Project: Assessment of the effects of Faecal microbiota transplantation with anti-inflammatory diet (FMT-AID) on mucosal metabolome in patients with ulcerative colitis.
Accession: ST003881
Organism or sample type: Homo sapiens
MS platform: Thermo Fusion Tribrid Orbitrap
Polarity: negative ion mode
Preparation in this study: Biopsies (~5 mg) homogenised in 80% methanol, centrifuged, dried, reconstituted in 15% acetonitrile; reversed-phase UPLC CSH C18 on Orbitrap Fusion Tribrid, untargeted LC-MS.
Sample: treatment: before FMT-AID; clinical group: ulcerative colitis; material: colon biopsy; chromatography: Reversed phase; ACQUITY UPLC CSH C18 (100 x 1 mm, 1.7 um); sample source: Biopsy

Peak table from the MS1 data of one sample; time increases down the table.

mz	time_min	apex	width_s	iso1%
288.9873	1.88	2.3e4	28	-
222.8526	1.88	2.2e4	12	-
229.9021	1.88	2.2e4	12	-
243.9528	1.88	1.7e4	14	-
128.4211	1.88	1.3e4	12	-
181.8375	1.88	1.2e4	30	-
432.9849	1.88	1.2e4	11	-
298.9059	1.88	1.1e4	9	-
121.9439	1.88	1.1e4	27	-
245.9502	1.88	1.0e4	9	-
281.0434	1.88	8.1e3	18	-
237.9153	1.88	8.0e3	9	-
128.0323	1.91	9.4e4	14	-
221.8518	1.91	7.9e4	32	-
223.8489	1.91	7.5e4	14	-
348.0183	1.91	4.4e4	12	-
290.9450	1.91	2.5e4	37	-
220.8555	1.91	2.1e4	11	-
331.0017	1.91	1.9e4	12	-
222.8115	1.91	1.6e4	9	-
350.0153	1.91	1.4e4	11	-
126.0196	1.91	1.4e4	110	-
457.9406	1.91	1.2e4	21	-
526.0507	1.91	1.1e4	9	-
300.9029	1.91	7.4e3	7	-
128.0194	1.94	1.0e5	18	-
218.8172	1.94	6.2e4	11	-
129.0323	1.94	6.1e4	14	-
252.9003	1.94	5.5e4	16	-
220.8143	1.94	5.5e4	11	-
259.8164	1.94	5.1e4	39	-
254.8974	1.94	3.4e4	16	-
286.8817	1.94	3.1e4	12	-
191.0150	1.94	3.1e4	28	-
435.9585	1.94	2.6e4	23	-
358.0094	1.94	2.3e4	18	-
337.0188	1.94	2.2e4	12	-
128.0421	1.94	2.0e4	9	-
128.0216	1.94	1.9e4	16	-
294.8682	1.94	1.7e4	14	-
216.0198	1.94	1.7e4	18	-
128.0268	1.94	1.7e4	9	-
315.0499	1.94	1.7e4	16	-
424.0678	1.94	1.5e4	9	-
231.9994	1.94	1.5e4	25	-
294.9936	1.94	1.5e4	14	-
128.4219	1.94	1.4e4	12	-
253.9816	1.94	1.3e4	14	-
127.6505	1.94	1.3e4	14	-
315.9521	1.94	1.1e4	14	-
258.8191	1.94	1.0e4	28	-
261.8134	1.94	9.5e3	9	-
373.0307	1.94	8.4e3	16	-
375.0260	1.97	1.1e5	37	14
128.0381	1.97	1.0e5	12	-
128.0514	1.97	9.3e4	19	-
342.0444	1.97	8.9e4	19	11
247.9943	1.97	7.0e4	21	-
173.0091	1.97	5.4e4	19	-
128.0399	1.97	3.4e4	11	-
128.0180	1.97	3.2e4	16	-
191.0493	1.97	2.9e4	14	-
267.9533	1.97	2.4e4	21	-
394.9559	1.97	2.2e4	19	-
128.0246	1.97	1.9e4	14	-
128.0223	1.97	1.8e4	16	-
348.8884	1.97	1.8e4	12	-
347.0475	1.97	1.7e4	12	-
275.9975	1.97	1.7e4	25	-
191.0136	1.97	1.5e4	37	-
256.8221	1.97	1.4e4	27	-
191.0307	1.97	1.3e4	14	-
228.9607	1.97	1.1e4	21	-
253.8270	1.97	1.0e4	9	-
92.0077	1.97	8.6e3	25	-
227.9606	2.00	1.0e5	18	-
257.9934	2.00	1.0e5	32	-
213.0130	2.00	5.0e4	21	-
128.0390	2.00	4.5e4	18	-
372.9740	2.00	4.4e4	16	-
246.9347	2.00	3.5e4	11	-
247.9848	2.00	3.1e4	21	-
128.0526	2.00	2.1e4	11	-
262.9292	2.00	2.0e4	18	-
311.8833	2.00	1.9e4	9	-
128.0452	2.00	1.9e4	14	-
203.0188	2.00	1.8e4	16	-
313.8803	2.00	1.3e4	7	-
132.9001	2.00	1.2e4	11	-
409.0181	2.00	1.1e4	11	-
238.0254	2.00	1.0e4	28	-
274.9836	2.00	9.9e3	14	-
268.9633	2.00	9.9e3	9	-
441.0842	2.00	9.5e3	9	-
80.9167	2.00	9.3e3	14	-
74.0246	2.00	9.3e3	19	-
217.0162	2.03	6.8e4	18	16
128.0503	2.03	6.1e4	16	-
272.9579	2.03	3.9e4	27	-
90.9940	2.03	3.4e4	25	-
358.0471	2.03	2.6e4	34	-
128.0407	2.03	1.8e4	16	-
364.0266	2.03	1.6e4	14	-
310.9695	2.03	1.4e4	30	-
341.9082	2.03	1.3e4	30	-
404.1314	2.03	1.1e4	21	-
393.0619	2.03	1.1e4	12	-
244.0464	2.06	1.0e5	23	11
214.9882	2.06	6.7e4	19	-
264.0103	2.06	2.7e4	28	-
268.0441	2.06	2.1e4	21	-
216.9853	2.06	2.1e4	18	-
155.0097	2.06	1.2e4	64	-
322.9401	2.06	1.2e4	21	-
168.0063	2.06	7.3e3	32	-
259.0073	2.09	5.6e4	32	-
91.0125	2.09	3.1e4	9	-
425.0054	2.09	3.0e4	37	-
145.0142	2.09	2.4e4	82	-
271.0574	2.09	2.3e4	25	-
191.0476	2.09	2.2e4	28	-
126.9050	2.09	2.1e4	32	-
199.9414	2.09	1.8e4	34	-
172.9623	2.09	1.6e4	16	-
98.0246	2.09	1.3e4	434	-
342.9596	2.09	7.1e3	23	-
266.0285	2.11	3.4e4	23	-
274.9724	2.11	3.2e4	39	-
213.0018	2.11	3.1e4	30	-
280.9893	2.11	2.8e4	20	-
245.9469	2.11	2.7e4	32	-
287.9416	2.11	2.5e4	32	-
308.0543	2.11	2.4e4	18	-
357.9243	2.11	2.2e4	23	-
190.9911	2.11	1.7e4	14	-
443.0135	2.11	1.3e4	48	-
312.9272	2.11	1.0e4	23	-
322.9886	2.11	1.0e4	9	-
214.9289	2.11	9.8e3	12	-
235.0395	2.11	9.2e3	12	-
184.9856	2.14	1.3e5	137	-
242.0073	2.14	5.9e4	12	-
261.9419	2.14	2.4e4	25	-
191.0259	2.14	2.3e4	25	-
212.9807	2.14	2.3e4	21	-
325.9808	2.14	2.0e4	25	-
237.9946	2.14	1.5e4	11	-
199.9812	2.14	1.3e4	27	-
296.9995	2.14	1.2e4	105	-
329.0129	2.14	1.1e4	9	-
305.9318	2.14	1.1e4	32	-
267.0253	2.14	1.0e4	16	-
114.9899	2.14	1.0e4	36	-
234.9626	2.14	1.0e4	21	-
331.9978	2.14	7.0e3	16	-
194.9058	2.14	6.9e3	20	-
182.9911	2.17	9.7e4	28	-
169.0142	2.17	4.2e4	66	-
244.9617	2.17	3.3e4	25	-
161.0091	2.17	2.4e4	27	-
231.0148	2.17	2.2e4	16	-
151.0219	2.17	2.1e4	20	-
250.9787	2.17	1.8e4	34	-
90.9950	2.17	1.7e4	7	-
151.0452	2.17	1.6e4	16	-
176.0022	2.17	1.2e4	28	-
115.0171	2.17	7.3e3	16	-
221.0820	2.17	7.0e3	14	-
71.0137	2.20	9.0e4	27	-
73.0293	2.20	5.6e4	20	-
361.0891	2.20	4.8e4	25	-
185.0068	2.20	2.7e4	18	-
372.2254	2.20	2.2e4	25	-
200.9717	2.20	1.1e4	18	-
243.0987	2.20	1.0e4	34	-
206.9888	2.20	9.3e3	14	-
164.0352	2.20	8.5e3	14	-
139.0036	2.20	7.9e3	18	-
188.0564	2.23	1.1e5	18	8
247.0937	2.23	1.1e5	21	9
151.0296	2.23	2.7e4	12	-
269.0529	2.23	1.7e4	11	-
312.9491	2.23	1.1e4	36	-
191.0493	2.23	8.6e3	12	-
302.0508	2.26	6.0e4	12	-
250.9515	2.26	5.6e4	16	-
303.0597	2.26	4.9e4	11	-
280.9843	2.26	3.8e4	14	-
108.0202	2.26	2.9e4	12	-
267.0373	2.26	2.1e4	14	-
287.0012	2.26	2.0e4	16	-
270.9757	2.26	1.5e4	11	-
150.0182	2.26	1.3e4	7	-
203.9461	2.26	1.1e4	32	-
312.0951	2.26	1.0e4	21	-
291.0349	2.26	1.0e4	9	-
319.0320	2.26	9.2e3	7	-
152.0231	2.29	8.7e4	12	-
395.0959	2.29	6.4e4	14	20
249.0032	2.29	4.6e4	16	-
